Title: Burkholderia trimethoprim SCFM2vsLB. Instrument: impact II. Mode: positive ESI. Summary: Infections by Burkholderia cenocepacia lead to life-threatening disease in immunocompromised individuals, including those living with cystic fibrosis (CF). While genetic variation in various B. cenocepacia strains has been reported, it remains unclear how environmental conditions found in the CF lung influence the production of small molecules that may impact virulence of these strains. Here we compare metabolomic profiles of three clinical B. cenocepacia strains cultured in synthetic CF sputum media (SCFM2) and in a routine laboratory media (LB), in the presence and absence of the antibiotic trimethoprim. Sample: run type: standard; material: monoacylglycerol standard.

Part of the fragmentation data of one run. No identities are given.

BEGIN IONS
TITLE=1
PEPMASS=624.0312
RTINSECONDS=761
289.9426 3
331.9545 3
393.9707 5
413.9773 4
455.9852 5
475.9940 6
477.9893 5
540.0067 10
558.0157 4
622.0281 100
END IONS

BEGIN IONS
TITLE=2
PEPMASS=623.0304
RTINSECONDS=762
125.9904 18
269.9356 14
287.9475 12
289.9423 24
290.9264 15
291.9378 13
331.9527 37
351.9622 30
373.9637 12
393.9718 44
413.9729 19
415.9735 26
455.9898 28
475.9923 31
477.9916 37
540.0063 85
558.0178 28
623.0328 100
END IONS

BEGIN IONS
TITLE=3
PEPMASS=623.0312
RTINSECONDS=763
125.9913 19
287.9483 12
289.9434 20
329.9591 14
331.9528 33
351.9620 22
353.9566 15
393.9692 46
413.9760 23
415.9708 27
455.9873 26
475.9948 31
477.9908 52
540.0076 81
558.0179 33
623.0318 100
END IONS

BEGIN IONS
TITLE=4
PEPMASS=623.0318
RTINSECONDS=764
125.9902 18
287.9473 14
289.9448 17
290.9267 13
311.9466 15
331.9553 31
333.9488 14
351.9597 22
353.9531 13
393.9715 48
413.9789 31
415.9751 22
455.9870 29
475.9949 31
477.9908 40
540.0049 80
558.0187 29
623.0314 100
END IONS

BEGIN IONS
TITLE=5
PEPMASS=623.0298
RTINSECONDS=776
125.9903 18
269.9359 16
287.9484 17
289.9449 22
290.9290 14
325.2352 31
331.9547 32
351.9589 18
393.9710 48
413.9764 33
415.9744 20
455.9869 31
475.9936 34
477.9900 57
540.0063 100
541.0045 14
558.0161 31
623.0320 90
END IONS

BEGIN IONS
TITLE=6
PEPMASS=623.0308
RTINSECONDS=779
269.9380 18
325.2346 100
331.9530 17
351.9638 16
353.9538 11
393.9710 30
415.9744 19
455.9891 27
475.9935 28
477.9923 48
540.0051 66
558.0143 27
623.0313 94
END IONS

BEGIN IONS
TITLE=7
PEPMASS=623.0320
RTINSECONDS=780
289.9423 17
325.2351 94
331.9556 27
351.9605 15
393.9702 38
413.9760 15
455.9910 30
475.9945 24
477.9905 30
540.0051 71
558.0198 23
623.0313 100
END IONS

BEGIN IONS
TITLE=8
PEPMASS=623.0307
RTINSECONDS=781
125.9911 22
289.9416 16
325.2346 89
331.9529 28
351.9630 20
393.9726 55
413.9763 35
415.9707 17
455.9865 35
475.9935 29
477.9896 41
540.0049 74
558.0163 25
623.0319 100
END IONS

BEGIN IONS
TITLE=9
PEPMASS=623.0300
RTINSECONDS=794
125.9916 10
269.9361 15
289.9428 21
290.9275 15
291.9397 20
331.9530 29
333.9519 16
351.9628 16
393.9705 46
413.9757 26
415.9735 29
455.9882 28
475.9917 27
477.9902 51
540.0063 90
558.0148 21
623.0321 100
END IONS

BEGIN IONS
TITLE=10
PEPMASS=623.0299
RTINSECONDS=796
269.9357 17
289.9423 20
290.9279 15
331.9541 34
351.9606 22
353.9537 14
393.9703 33
413.9791 30
415.9736 24
455.9889 30
475.9950 28
477.9899 38
540.0060 86
558.0167 21
623.0319 100
END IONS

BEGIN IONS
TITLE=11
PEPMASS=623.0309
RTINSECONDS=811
125.9916 20
248.9797 11
269.9406 14
287.9475 11
289.9438 26
290.9284 16
291.9391 14
331.9546 27
351.9591 20
353.9531 12
393.9724 39
413.9767 22
415.9731 20
455.9883 30
475.9962 32
477.9923 35
540.0063 78
558.0186 20
623.0330 100
END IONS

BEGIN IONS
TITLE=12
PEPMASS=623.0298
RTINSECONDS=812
125.9915 15
269.9371 17
289.9424 22
290.9272 16
331.9542 29
351.9581 30
353.9557 14
393.9704 47
413.9782 36
415.9715 28
455.9893 33
475.9935 39
477.9887 48
540.0081 79
558.0179 31
623.0336 100
END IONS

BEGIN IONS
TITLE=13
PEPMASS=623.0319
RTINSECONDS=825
125.9923 15
287.9468 14
331.9536 27
351.9604 21
393.9720 39
413.9758 28
415.9722 19
455.9877 21
475.9916 31
477.9901 39
540.0054 82
558.0204 29
623.0300 100
END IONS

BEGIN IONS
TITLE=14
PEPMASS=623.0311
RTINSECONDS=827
125.9905 13
289.9440 17
291.9387 14
331.9529 26
393.9702 32
413.9772 20
415.9720 16
455.9870 18
475.9944 24
477.9879 41
540.0060 69
558.0148 34
623.0306 100
END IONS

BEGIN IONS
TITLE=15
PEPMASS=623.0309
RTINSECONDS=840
125.9916 20
331.9515 26
351.9618 19
353.9550 14
393.9712 45
413.9768 22
415.9714 18
455.9876 28
475.9960 34
477.9901 59
540.0065 84
558.0162 27
623.0318 100
END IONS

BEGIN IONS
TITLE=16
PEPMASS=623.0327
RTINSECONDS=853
269.9372 20
287.9480 12
289.9424 16
331.9539 30
351.9590 17
393.9710 40
413.9769 24
415.9728 23
455.9886 30
457.9824 12
475.9948 29
477.9883 40
540.0073 79
558.0163 28
623.0307 100
END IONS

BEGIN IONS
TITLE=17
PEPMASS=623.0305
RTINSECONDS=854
125.9913 13
289.9437 26
291.9378 12
329.9586 13
331.9539 26
333.9487 12
351.9609 19
393.9703 42
413.9778 20
415.9743 25
455.9850 34
475.9966 35
477.9887 39
540.0060 78
558.0170 19
623.0304 100
END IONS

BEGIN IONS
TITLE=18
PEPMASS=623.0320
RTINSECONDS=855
125.9911 14
269.9377 15
289.9432 22
290.9272 20
331.9547 24
351.9602 26
373.9641 14
393.9722 62
413.9787 27
415.9737 25
455.9854 24
475.9943 26
477.9878 41
540.0077 83
558.0186 35
623.0317 100
END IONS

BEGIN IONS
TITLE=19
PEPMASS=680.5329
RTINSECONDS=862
112.0290 3
231.1440 12
350.2580 11
350.7607 7
353.2665 100
354.2696 19
515.3951 13
515.8981 7
516.3956 3
END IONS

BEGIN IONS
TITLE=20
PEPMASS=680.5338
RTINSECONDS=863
112.0283 3
231.1434 11
350.2572 13
350.7578 4
353.2661 100
354.2702 21
515.3962 13
515.8983 6
516.3987 3
END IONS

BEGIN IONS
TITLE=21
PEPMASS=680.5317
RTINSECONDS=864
112.0278 3
231.1430 11
350.2582 12
350.7596 4
353.2664 100
354.2700 21
515.3957 13
515.8970 8
516.3977 2
END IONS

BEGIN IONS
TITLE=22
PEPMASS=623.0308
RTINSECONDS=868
125.9920 13
247.9311 12
269.9371 15
287.9479 14
289.9419 21
329.9590 16
331.9538 35
351.9587 16
393.9704 51
413.9767 31
415.9725 28
455.9857 28
475.9928 27
477.9893 57
540.0070 82
558.0147 34
623.0328 100
END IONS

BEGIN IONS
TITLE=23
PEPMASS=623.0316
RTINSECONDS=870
125.9909 17
269.9362 15
289.9420 17
290.9267 15
291.9406 13
331.9546 23
351.9606 27
393.9712 40
413.9775 26
415.9720 28
455.9868 27
475.9935 33
477.9909 39
540.0080 83
558.0161 34
623.0311 100
END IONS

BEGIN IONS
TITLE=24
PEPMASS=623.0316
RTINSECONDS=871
125.9913 14
289.9422 18
290.9267 13
291.9385 13
331.9522 25
351.9591 17
393.9715 38
413.9769 27
415.9738 20
455.9854 26
475.9979 31
477.9882 36
540.0068 81
558.0157 26
623.0303 100
END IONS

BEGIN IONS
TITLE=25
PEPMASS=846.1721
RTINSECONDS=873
350.2580 100
350.7595 42
351.2599 11
359.2649 4
515.3956 54
515.8976 41
516.3973 15
680.5313 4
END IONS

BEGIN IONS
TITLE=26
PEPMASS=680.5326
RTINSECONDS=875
231.1432 6
350.2581 26
350.7602 11
351.2607 3
353.2661 100
354.2698 22
515.3952 15
515.8961 10
516.3984 3
END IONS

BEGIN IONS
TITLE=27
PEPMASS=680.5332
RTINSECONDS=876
231.1433 5
350.2580 24
350.7599 10
351.2611 3
353.2662 100
354.2695 21
515.3954 15
515.8973 10
516.3983 4
END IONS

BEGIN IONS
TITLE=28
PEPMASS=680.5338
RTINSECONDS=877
231.1429 5
350.2575 25
350.7602 11
351.2609 3
353.2662 100
354.2697 22
515.3953 15
515.8970 10
516.3984 4
END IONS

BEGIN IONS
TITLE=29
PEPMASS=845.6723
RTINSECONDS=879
350.2576 100
350.7590 38
351.2595 8
359.2633 4
515.3952 53
515.8971 33
516.3984 8
680.5344 4
END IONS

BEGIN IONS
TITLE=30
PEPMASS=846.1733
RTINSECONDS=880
350.2579 100
350.7598 49
351.2636 11
515.3959 62
515.8970 42
516.3981 15
516.9016 4
680.5317 4
END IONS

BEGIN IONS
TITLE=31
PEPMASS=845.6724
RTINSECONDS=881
350.2582 100
350.7594 37
351.2635 11
352.2529 3
515.3951 60
515.8969 39
516.3977 16
516.9044 3
680.5333 4
681.0355 4
END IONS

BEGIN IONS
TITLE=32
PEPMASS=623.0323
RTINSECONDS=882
289.9443 18
331.9548 25
351.9620 23
393.9700 35
413.9778 30
415.9725 21
455.9876 30
475.9922 35
477.9905 47
540.0068 80
558.0165 25
623.0320 100
END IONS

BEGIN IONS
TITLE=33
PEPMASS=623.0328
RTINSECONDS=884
125.9911 13
274.9326 10
289.9439 16
331.9540 20
393.9716 39
413.9761 27
415.9714 23
455.9873 23
475.9940 29
477.9889 33
540.0067 73
558.0165 29
623.0316 100
END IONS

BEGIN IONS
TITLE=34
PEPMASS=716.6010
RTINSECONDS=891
353.2664 47
354.2698 10
385.3202 4
386.3256 100
387.3305 23
END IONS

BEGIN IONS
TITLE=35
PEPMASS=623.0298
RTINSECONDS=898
125.9904 16
289.9438 18
331.9536 24
393.9703 40
413.9773 28
415.9750 22
455.9879 27
475.9932 29
477.9889 37
540.0051 79
558.0170 28
623.0318 100
END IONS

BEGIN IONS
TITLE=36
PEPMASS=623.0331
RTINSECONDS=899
289.9423 15
331.9558 23
351.9600 15
393.9705 43
413.9785 19
415.9712 21
455.9848 17
475.9940 26
477.9872 44
540.0065 72
558.0147 31
623.0308 100
END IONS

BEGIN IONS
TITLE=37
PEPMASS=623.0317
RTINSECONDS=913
125.9919 16
331.9531 20
393.9705 34
413.9771 30
415.9711 24
455.9879 39
475.9943 37
477.9905 37
540.0054 68
558.0167 27
623.0320 100
END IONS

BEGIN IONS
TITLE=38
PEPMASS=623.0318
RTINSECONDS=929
125.9909 16
289.9451 18
331.9533 28
351.9612 18
393.9698 40
413.9764 25
415.9726 16
455.9901 27
475.9979 28
477.9914 34
540.0064 75
558.0195 20
623.0328 100
END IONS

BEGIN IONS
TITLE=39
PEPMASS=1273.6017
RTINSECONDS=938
581.2424 37
582.2477 9
637.3043 100
638.3093 30
639.3121 7
1273.6011 71
END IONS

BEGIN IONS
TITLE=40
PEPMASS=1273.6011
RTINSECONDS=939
581.2432 14
582.2468 4
637.3046 100
638.3076 36
639.3104 8
1273.6007 60
END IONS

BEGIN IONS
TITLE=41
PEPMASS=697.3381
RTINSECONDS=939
147.1171 10
337.0247 21
393.0864 26
469.1173 4
525.1807 18
526.1874 8
581.2441 41
582.2466 14
637.3041 100
638.3084 37
639.3093 7
659.2860 13
665.2852 6
END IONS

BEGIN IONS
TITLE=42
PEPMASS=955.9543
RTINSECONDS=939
581.2419 22
582.2457 7
637.3052 100
638.3087 33
639.3126 8
END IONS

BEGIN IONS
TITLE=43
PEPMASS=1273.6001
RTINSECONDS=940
581.2424 14
582.2443 4
637.3055 100
638.3080 34
639.3115 7
1273.6034 68
END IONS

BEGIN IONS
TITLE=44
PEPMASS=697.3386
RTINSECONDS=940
147.1175 17
239.0492 9
295.1086 5
337.0258 20
393.0862 34
394.0901 6
469.1152 7
525.1807 19
581.2433 44
582.2470 14
637.3052 100
638.3072 37
639.3087 8
659.2873 11
END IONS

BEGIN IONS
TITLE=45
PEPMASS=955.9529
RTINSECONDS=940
581.2432 25
582.2463 6
637.3058 100
638.3090 36
639.3105 9
END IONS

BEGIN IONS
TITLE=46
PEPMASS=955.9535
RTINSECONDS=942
581.2418 25
582.2477 7
637.3041 100
638.3080 36
639.3124 9
END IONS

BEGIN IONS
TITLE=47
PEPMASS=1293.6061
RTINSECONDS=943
637.3049 86
638.3083 40
639.3105 8
654.3317 19
655.3368 8
659.2874 100
660.2909 31
661.2887 5
974.9557 18
975.4589 18
975.9611 10
976.4634 5
977.4349 17
977.9345 24
978.4393 8
1290.6328 15
1291.6329 17
1293.6055 30
END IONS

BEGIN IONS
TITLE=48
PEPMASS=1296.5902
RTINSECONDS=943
637.3088 25
638.3080 12
659.2864 100
660.2909 37
661.2906 7
974.9550 13
975.4570 16
975.9600 12
976.4629 5
977.4347 24
977.9359 24
978.4388 12
1293.0988 9
1293.6031 17
1294.1042 18
1294.6074 12
1296.5873 52
END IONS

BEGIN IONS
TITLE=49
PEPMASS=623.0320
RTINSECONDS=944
125.9906 11
269.9366 15
289.9439 14
291.9395 12
331.9541 19
351.9597 17
393.9713 35
413.9763 16
455.9874 22
475.9955 25
477.9889 30
540.0060 71
558.0164 25
623.0312 100
END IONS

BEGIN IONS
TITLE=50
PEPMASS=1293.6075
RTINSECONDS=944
637.3040 100
638.3092 42
639.3139 9
654.3297 18
655.3339 9
659.2852 99
660.2892 33
661.2945 5
974.9514 19
975.4591 23
975.9619 14
977.4343 21
977.9376 23
978.4309 10
1273.6046 6
1274.6024 6
1290.6290 21
1291.6263 21
1293.6050 33
END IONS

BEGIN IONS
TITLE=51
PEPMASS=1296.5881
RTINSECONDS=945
637.3044 28
638.3071 14
639.3140 5
659.2864 100
659.7867 4
660.2896 36
661.2906 7
974.9579 15
975.4570 10
975.9581 11
976.4572 3
977.4374 19
977.9350 19
978.4384 13
978.9390 5
1293.0989 9
1293.6089 18
1294.1080 16
1294.6068 13
1296.5887 48
END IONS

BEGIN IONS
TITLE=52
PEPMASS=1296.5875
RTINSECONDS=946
637.3045 24
638.3093 12
654.3290 4
659.2859 100
659.7851 5
660.2897 36
661.2963 9
974.9583 10
975.4596 15
975.9636 10
976.4586 4
977.4346 20
977.9360 20
978.4365 10
978.9411 6
1293.1052 10
1293.6038 13
1294.1100 15
1294.6143 10
1296.5864 41
END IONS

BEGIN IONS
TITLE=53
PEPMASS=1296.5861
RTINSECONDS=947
637.3049 24
638.3094 12
639.3116 5
659.2877 100
659.7885 4
660.2919 30
661.2940 8
974.9596 11
975.4589 10
975.9612 7
977.4331 19
977.9412 24
978.4387 12
978.9393 5
1293.6051 14
1294.1128 13
1294.6097 8
1296.5881 45
END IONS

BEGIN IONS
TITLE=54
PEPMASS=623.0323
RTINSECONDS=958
289.9466 16
331.9527 26
351.9600 15
393.9704 42
413.9777 20
415.9721 16
455.9889 30
475.9934 23
477.9907 43
540.0052 73
558.0163 21
623.0316 100
END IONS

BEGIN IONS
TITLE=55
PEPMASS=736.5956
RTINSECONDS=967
378.2896 11
378.7910 5
381.2973 100
382.3016 19
383.3034 2
557.4416 8
557.9437 5
END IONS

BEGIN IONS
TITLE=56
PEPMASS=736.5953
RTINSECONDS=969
378.2887 12
378.7914 6
381.2975 100
382.3011 20
557.4429 8
557.9448 6
558.4459 2
END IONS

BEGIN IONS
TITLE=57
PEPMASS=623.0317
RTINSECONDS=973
125.9915 10
269.9360 11
289.9423 21
290.9272 16
331.9520 23
351.9618 26
393.9720 39
413.9764 24
415.9714 27
455.9854 30
475.9946 33
477.9896 42
540.0062 75
541.0117 10
558.0167 38
623.0326 100
END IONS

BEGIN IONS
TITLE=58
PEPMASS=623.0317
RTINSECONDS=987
269.9370 16
289.9417 17
290.9251 14
331.9535 19
351.9614 20
393.9694 42
413.9755 27
415.9741 17
455.9877 32
475.9941 19
477.9917 45
540.0065 76
541.0109 16
558.0198 30
623.0317 100
END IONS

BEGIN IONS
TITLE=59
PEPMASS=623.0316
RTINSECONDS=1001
269.9362 15
331.9531 17
393.9706 32
413.9773 20
415.9706 20
455.9853 18
475.9984 23
477.9902 38
540.0060 71
558.0184 31
623.0320 100
END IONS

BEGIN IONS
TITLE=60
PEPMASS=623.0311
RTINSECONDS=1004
125.9907 19
289.9443 17
331.9531 21
393.9688 41
413.9794 18
455.9894 21
475.9908 23
477.9884 32
540.0068 69
558.0175 22
623.0338 100
END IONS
